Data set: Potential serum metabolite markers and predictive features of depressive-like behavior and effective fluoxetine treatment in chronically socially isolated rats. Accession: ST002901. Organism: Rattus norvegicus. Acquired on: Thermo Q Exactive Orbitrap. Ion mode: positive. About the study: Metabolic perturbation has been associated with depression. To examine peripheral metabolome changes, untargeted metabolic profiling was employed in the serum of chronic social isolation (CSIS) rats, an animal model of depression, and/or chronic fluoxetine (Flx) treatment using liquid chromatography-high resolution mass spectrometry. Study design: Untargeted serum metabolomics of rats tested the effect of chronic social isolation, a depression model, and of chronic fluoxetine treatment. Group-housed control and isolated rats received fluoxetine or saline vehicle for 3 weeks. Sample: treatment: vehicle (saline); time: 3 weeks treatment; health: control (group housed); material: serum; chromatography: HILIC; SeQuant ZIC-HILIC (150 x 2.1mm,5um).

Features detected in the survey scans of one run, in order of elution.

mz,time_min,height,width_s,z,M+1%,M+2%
144.0652,11.81,1.4e5,23,-,-,-
284.9092,11.81,1.4e5,49,-,-,-
124.0388,11.81,6.4e4,19,-,-,-
60.0808,11.81,6.2e4,161,-,-,-
874.9491,11.86,5.8e5,13,2,84,-
240.0781,11.86,5.5e5,190,-,-,-
885.9401,11.86,5.4e5,13,2,99,-
863.9580,11.86,4.8e5,13,2,96,-
852.9673,11.86,4.4e5,10,-,-,-
216.9222,11.86,4.3e5,52,-,-,-
217.1040,11.86,3.7e5,39,-,-,-
239.0132,11.86,1.8e5,32,-,-,-
242.9248,11.86,1.3e5,19,-,-,-
241.0287,11.86,1.1e5,36,-,-,-
181.0079,11.86,1.0e5,45,-,-,-
74.0963,11.92,1.1e6,39,-,-,-
235.0659,11.92,4.3e5,13,-,-,-
186.1055,11.92,2.9e5,10,-,-,-
242.0749,11.92,2.1e5,164,-,-,-
202.1069,11.92,6.4e4,29,-,-,-
114.0660,11.97,1.4e6,10,1,5,-
147.0694,11.97,9.1e5,10,-,-,-
192.0370,11.97,7.7e5,10,-,-,-
74.0599,11.97,7.0e5,13,-,-,-
255.9772,11.97,6.0e5,16,-,-,-
213.0841,11.97,3.9e5,10,-,-,-
232.0662,11.97,3.6e5,13,-,-,-
284.3302,11.97,6.6e4,19,-,-,-
67.0291,11.97,5.1e4,167,-,-,-
148.0732,12.02,1.6e6,13,-,-,-
152.0315,12.02,1.1e6,13,-,-,-
117.0656,12.02,8.5e5,13,-,-,-
146.0808,12.02,7.8e5,23,-,-,-
102.0548,12.02,7.3e5,19,-,-,-
172.0793,12.02,7.0e5,13,-,-,-
187.9903,12.02,2.1e5,13,-,-,-
207.0135,12.02,1.9e5,13,-,-,-
125.0708,12.02,1.9e5,19,-,-,-
80.0494,12.02,1.8e5,16,-,-,-
82.0650,12.02,1.6e5,16,-,-,-
82.0416,12.02,6.3e4,361,-,-,-
125.0758,12.02,5.9e4,49,-,-,-
144.0805,12.02,4.8e4,85,-,-,-
79.0429,12.08,8.1e5,13,-,-,-
125.0150,12.08,5.0e5,138,-,-,-
88.0755,12.08,4.6e5,26,-,-,-
113.1071,12.08,4.3e5,16,-,-,-
518.3203,12.08,2.3e5,26,1,27,-
544.3382,12.08,1.5e5,85,1,38,-
282.1176,12.08,9.3e4,29,-,-,-
780.5502,12.08,8.8e4,26,-,-,-
83.0524,12.08,8.7e4,36,-,-,-
76.0756,12.08,7.1e4,125,-,-,-
175.1074,12.08,6.1e4,30,-,-,-
234.0763,12.08,5.0e4,16,-,-,-
88.0391,12.13,7.2e5,10,-,-,-
60.0558,12.13,4.5e5,16,-,-,-
141.1132,12.13,4.1e5,32,-,-,-
218.0008,12.13,3.4e5,10,-,-,-
283.1392,12.13,2.7e5,13,-,-,-
345.0747,12.13,1.6e5,10,-,-,-
520.3388,12.13,1.3e5,118,-,-,-
126.0217,12.13,1.2e5,56,-,-,-
124.0886,12.13,1.0e5,32,-,-,-
138.0546,12.13,9.2e4,23,-,-,-
110.0268,12.13,4.6e4,49,-,-,-
155.0424,12.19,1.5e6,10,-,-,-
87.0552,12.19,1.3e6,13,-,-,-
277.0376,12.19,5.0e5,10,-,-,-
74.0236,12.19,4.3e5,13,-,-,-
154.0206,12.19,2.3e5,10,-,-,-
157.0605,12.19,1.7e5,10,-,-,-
203.1023,12.19,1.4e5,13,-,-,-
189.0866,12.19,1.3e5,10,-,-,-
129.1043,12.19,4.5e4,128,-,-,-
173.0918,12.24,9.4e5,13,-,-,-
150.0758,12.24,8.2e5,13,-,-,-
127.0864,12.24,4.6e5,13,-,-,-
107.0468,12.24,2.2e5,13,-,-,-
89.0425,12.24,1.1e5,13,-,-,-
336.1910,12.24,8.6e4,13,-,-,-
133.0649,12.24,7.3e4,16,-,-,-
274.0893,12.24,5.7e4,20,-,-,-
75.0555,12.24,3.9e4,20,-,-,-
60.0558,12.30,4.5e5,10,-,-,-
896.4836,12.30,2.5e5,13,2,100,-
553.7761,12.30,6.8e4,17,2,73,-
139.0550,12.35,9.0e5,13,-,-,-
249.1076,12.35,4.5e5,13,-,-,-
178.0083,12.35,3.3e5,13,-,-,-
234.0966,12.35,1.9e5,26,-,-,-
252.1071,12.35,1.7e5,26,-,-,-
183.0188,12.35,1.1e5,13,-,-,-
74.0599,12.41,9.1e5,236,-,-,-
72.0807,12.41,5.3e5,72,-,-,-
83.0577,12.41,4.5e5,23,-,-,-
66.0339,12.41,1.2e5,292,-,-,-
199.9902,12.41,1.2e5,13,-,-,-
79.9897,12.41,1.1e5,92,-,-,-
380.2547,12.41,6.3e4,96,-,-,-
522.3543,12.41,6.1e4,184,-,-,-
251.0994,12.41,4.6e4,30,-,-,-
156.0418,12.41,4.1e4,105,-,-,-
93.0446,12.41,4.0e4,105,-,-,-
100.0391,12.41,4.0e4,223,-,-,-
115.0539,12.41,3.1e4,89,-,-,-
390.3351,12.41,2.6e4,13,-,-,-
86.0234,12.41,2.4e4,26,-,-,-
75.0570,12.41,2.3e4,23,-,-,-
309.1284,12.46,7.7e5,23,1,11,-
146.0808,12.46,7.3e5,145,-,-,-
84.0806,12.46,5.7e5,17,-,-,-
141.1132,12.46,5.5e5,49,-,-,-
60.0558,12.46,5.1e5,43,-,-,-
83.0579,12.46,4.5e5,17,-,-,-
130.1588,12.46,4.2e5,72,-,-,-
150.0580,12.46,2.5e5,203,-,-,-
119.0894,12.46,2.2e5,177,-,-,-
139.1188,12.46,1.9e5,285,-,-,-
226.9509,12.46,1.9e5,20,-,-,-
331.1103,12.46,1.6e5,26,-,-,-
310.1123,12.46,1.4e5,20,-,-,-
110.0598,12.46,1.1e5,105,-,-,-
124.0886,12.46,1.0e5,17,-,-,-
138.0546,12.46,9.9e4,23,-,-,-
157.0969,12.46,9.5e4,85,-,-,-
240.1054,12.46,9.0e4,59,-,-,-
291.1178,12.46,8.4e4,23,-,-,-
140.0703,12.46,7.7e4,118,-,-,-
270.9768,12.46,5.5e4,17,-,-,-
342.3355,12.46,4.8e4,102,-,-,-
273.1074,12.46,4.2e4,23,-,-,-
292.1017,12.46,4.0e4,20,-,-,-
216.9223,12.46,3.9e4,17,-,-,-
134.0809,12.46,3.6e4,79,-,-,-
294.9379,12.46,3.5e4,13,-,-,-
362.9255,12.46,3.3e4,13,-,-,-
219.1334,12.46,3.0e4,30,-,-,-
121.0839,12.46,3.0e4,105,-,-,-
366.3353,12.46,3.0e4,69,-,-,-
149.0707,12.46,2.9e4,96,-,-,-
134.0599,12.46,2.8e4,23,-,-,-
112.0867,12.46,2.7e4,76,-,-,-
332.0938,12.46,2.4e4,26,-,-,-
171.1124,12.46,2.2e4,23,-,-,-
229.1178,12.52,7.9e5,33,1,10,-
164.0915,12.52,4.7e5,17,-,-,-
353.0920,12.52,6.5e4,17,-,-,-
145.0969,12.52,3.3e4,33,-,-,-
123.0804,12.52,2.4e4,23,-,-,-
92.0367,12.52,2.2e4,17,-,-,-
138.0661,12.52,2.2e4,26,-,-,-
212.1001,12.57,1.7e5,13,-,-,-
860.4704,12.57,1.2e5,16,1,66,-
129.1020,12.63,5.0e5,16,1,6,-
402.1253,12.63,3.7e5,20,1,14,-
406.1324,12.63,8.2e4,16,-,-,-
72.0807,12.68,5.5e5,59,1,6,-
227.0633,12.68,3.2e5,10,-,-,-
188.0550,12.68,2.9e5,13,-,-,-
302.2065,12.68,2.3e5,36,1,15,-
113.1071,12.68,2.1e5,23,-,-,-
142.0496,12.68,1.6e5,16,-,-,-
143.0812,12.68,6.0e4,161,-,-,-
156.0718,12.68,4.2e4,125,-,-,-
566.3197,12.68,2.9e4,30,-,-,-
309.2242,12.68,2.7e4,23,-,-,-
180.1015,12.68,2.7e4,99,-,-,-
136.9998,12.68,2.5e4,26,-,-,-
70.0651,12.74,1.6e6,10,1,4,-
214.0583,12.74,1.1e6,13,-,-,-
115.0864,12.74,8.8e5,13,-,-,-
177.1000,12.74,8.2e5,13,-,-,-
114.0547,12.74,6.2e5,13,-,-,-
141.0655,12.74,3.4e5,13,-,-,-
160.0732,12.74,3.3e5,13,-,-,-
133.0968,12.74,3.2e5,13,-,-,-
108.0679,12.74,2.9e5,345,-,-,-
271.0479,12.74,2.2e5,16,-,-,-
181.0581,12.74,2.1e5,13,-,-,-
153.0632,12.74,1.9e5,13,-,-,-
130.0972,12.74,1.4e5,13,-,-,-
177.0866,12.74,1.1e5,16,-,-,-
210.0570,12.74,4.1e4,72,-,-,-
265.1110,12.74,3.2e4,59,-,-,-
200.1276,12.74,3.1e4,46,-,-,-
123.0913,12.74,2.9e4,92,-,-,-
80.0367,12.74,2.5e4,105,-,-,-
74.0963,12.79,1.3e6,46,-,-,-
220.0663,12.79,9.7e5,16,1,7,-
122.0809,12.79,7.7e5,13,-,-,-
84.0572,12.79,6.4e5,69,-,-,-
84.0806,12.79,5.8e5,26,-,-,-
200.1024,12.79,5.1e5,13,-,-,-
83.0578,12.79,4.9e5,36,-,-,-
395.1613,12.79,3.4e5,13,-,-,-
176.1089,12.79,3.3e5,26,-,-,-
496.3385,12.79,2.9e5,158,1,36,-
176.1129,12.79,1.8e5,13,-,-,-
758.5671,12.79,1.3e5,151,1,40,-
